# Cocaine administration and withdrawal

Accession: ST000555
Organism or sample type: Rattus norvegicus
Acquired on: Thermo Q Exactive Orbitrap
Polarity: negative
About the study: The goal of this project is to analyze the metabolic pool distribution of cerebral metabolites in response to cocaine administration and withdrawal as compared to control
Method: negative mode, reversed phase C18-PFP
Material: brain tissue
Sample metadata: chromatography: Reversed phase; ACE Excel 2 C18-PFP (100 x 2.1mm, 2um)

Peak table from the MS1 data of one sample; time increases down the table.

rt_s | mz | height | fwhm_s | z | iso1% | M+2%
129 | 646.3 | 1.0e4 | 3 | - | - | -
129 | 401.2 | 9.7e3 | 2 | - | - | -
129 | 348.3 | 9.7e3 | 2 | - | - | -
129 | 309.1 | 9.4e3 | 3 | - | - | -
129 | 314.2 | 9.2e3 | 3 | - | - | -
129 | 593.3 | 8.6e3 | 2 | - | - | -
129 | 615.1 | 8.1e3 | 5 | - | - | -
129 | 834.7 | 7.8e3 | 2 | - | - | -
129 | 803.3 | 6.9e3 | 2 | - | - | -
129 | 709.2 | 6.6e3 | 3 | - | - | -
129 | 494.2 | 6.6e3 | 3 | - | - | -
129 | 957.0 | 6.1e3 | 6 | - | - | -
129 | 621.2 | 5.7e3 | 6 | - | - | -
129 | 476.3 | 5.3e3 | 2 | - | - | -
130 | 568.3 | 3.6e4 | 2 | - | - | -
130 | 705.9 | 2.6e4 | 3 | 1 | 48 | -
130 | 638.4 | 2.5e4 | 2 | - | - | -
130 | 434.3 | 2.3e4 | 2 | 1 | 26 | -
130 | 844.3 | 2.2e4 | 1 | 1 | 67 | 18
130 | 349.2 | 2.2e4 | 3 | - | - | -
130 | 548.4 | 2.1e4 | 2 | - | - | -
130 | 639.4 | 1.7e4 | 2 | - | - | -
130 | 383.8 | 1.5e4 | 2 | - | - | -
130 | 275.1 | 1.5e4 | 2 | - | - | -
130 | 462.8 | 1.4e4 | 2 | - | - | -
130 | 632.6 | 1.4e4 | 2 | - | - | -
130 | 849.3 | 1.3e4 | 3 | - | - | -
130 | 339.4 | 1.3e4 | 4 | - | - | -
130 | 609.8 | 1.1e4 | 2 | - | - | -
130 | 495.4 | 1.1e4 | 3 | 1 | 41 | 23
130 | 660.2 | 1.1e4 | 2 | 1 | 62 | -
130 | 591.2 | 1.0e4 | 2 | 1 | 32 | -
130 | 865.9 | 8.0e3 | 5 | - | - | -
130 | 612.0 | 7.8e3 | 3 | - | - | -
130 | 962.4 | 6.5e3 | 3 | - | - | -
130 | 502.3 | 6.0e3 | 5 | - | - | -
130 | 885.7 | 5.3e3 | 3 | - | - | -
130 | 340.1 | 2.8e4 | 2 | 1 | 26 | -
130 | 249.0 | 1.6e4 | 2 | 1 | 27 | -
130 | 720.0 | 1.5e4 | 3 | - | - | -
130 | 637.3 | 1.5e4 | 2 | - | - | -
130 | 828.0 | 1.2e4 | 2 | - | - | -
130 | 583.1 | 1.1e4 | 5 | - | - | -
130 | 673.3 | 1.0e4 | 3 | 1 | 49 | -
130 | 386.2 | 1.0e4 | 3 | - | - | -
130 | 667.3 | 9.8e3 | 5 | - | - | -
130 | 287.2 | 9.4e3 | 2 | - | - | -
130 | 371.1 | 8.8e3 | 2 | - | - | -
130 | 316.2 | 8.6e3 | 4 | - | - | -
130 | 989.7 | 7.1e3 | 2 | - | - | -
130 | 681.2 | 7.1e3 | 3 | - | - | -
130 | 705.3 | 7.0e3 | 3 | - | - | -
130 | 794.2 | 7.0e3 | 3 | - | - | -
130 | 618.0 | 6.4e3 | 4 | 1 | 62 | -
130 | 769.0 | 6.3e3 | 2 | 1 | 54 | -
130 | 578.3 | 6.3e3 | 2 | - | - | -
130 | 116.0 | 6.1e3 | 2 | - | - | -
130 | 671.3 | 6.0e3 | 3 | 1 | 60 | -
130 | 754.5 | 5.3e3 | 6 | - | - | -
130 | 884.7 | 5.3e3 | 2 | - | - | -
130 | 605.0 | 5.2e3 | 5 | - | - | -
131 | 551.3 | 3.7e4 | 2 | 1 | 46 | 18
131 | 839.2 | 3.6e4 | 2 | 1 | 64 | 25
131 | 301.1 | 2.2e4 | 3 | 1 | 29 | 13
131 | 178.2 | 1.6e4 | 3 | - | - | -
131 | 610.4 | 1.4e4 | 3 | - | - | -
131 | 563.1 | 1.2e4 | 5 | - | - | -
131 | 838.5 | 9.1e3 | 2 | - | - | -
131 | 443.3 | 8.1e3 | 4 | - | - | -
131 | 677.1 | 6.9e3 | 2 | - | - | -
131 | 725.2 | 6.7e3 | 5 | - | - | -
131 | 651.3 | 6.6e3 | 5 | - | - | -
131 | 192.2 | 6.3e3 | 2 | - | - | -
131 | 517.6 | 6.2e3 | 3 | - | - | -
131 | 381.3 | 6.0e3 | 3 | - | - | -
131 | 481.3 | 5.6e3 | 4 | - | - | -
131 | 346.2 | 5.4e3 | 2 | - | - | -
131 | 963.7 | 5.3e3 | 3 | - | - | -
131 | 445.1 | 2.9e4 | 2 | 1 | 22 | 10
131 | 505.1 | 1.8e4 | 2 | - | - | -
131 | 350.2 | 1.6e4 | 2 | 1 | 29 | -
131 | 631.1 | 1.4e4 | 2 | - | - | -
131 | 860.2 | 1.1e4 | 4 | 1 | 73 | -
131 | 582.1 | 9.6e3 | 3 | - | - | -
131 | 642.4 | 9.5e3 | 4 | - | - | -
131 | 669.2 | 9.4e3 | 3 | - | - | -
131 | 324.2 | 9.4e3 | 3 | - | - | -
131 | 653.3 | 9.3e3 | 4 | - | - | -
131 | 464.3 | 8.3e3 | 3 | 1 | 46 | -
131 | 666.3 | 7.5e3 | 4 | - | - | -
131 | 520.3 | 7.5e3 | 7 | - | - | -
131 | 538.3 | 7.3e3 | 4 | - | - | -
131 | 864.4 | 7.1e3 | 3 | - | - | -
131 | 501.5 | 6.9e3 | 3 | - | - | -
131 | 281.2 | 5.5e3 | 4 | - | - | -
132 | 500.4 | 1.2e4 | 3 | - | - | -
132 | 765.4 | 1.2e4 | 2 | - | - | -
132 | 607.1 | 8.4e3 | 3 | - | - | -
132 | 680.2 | 7.3e3 | 4 | - | - | -
132 | 444.3 | 6.8e3 | 3 | - | - | -
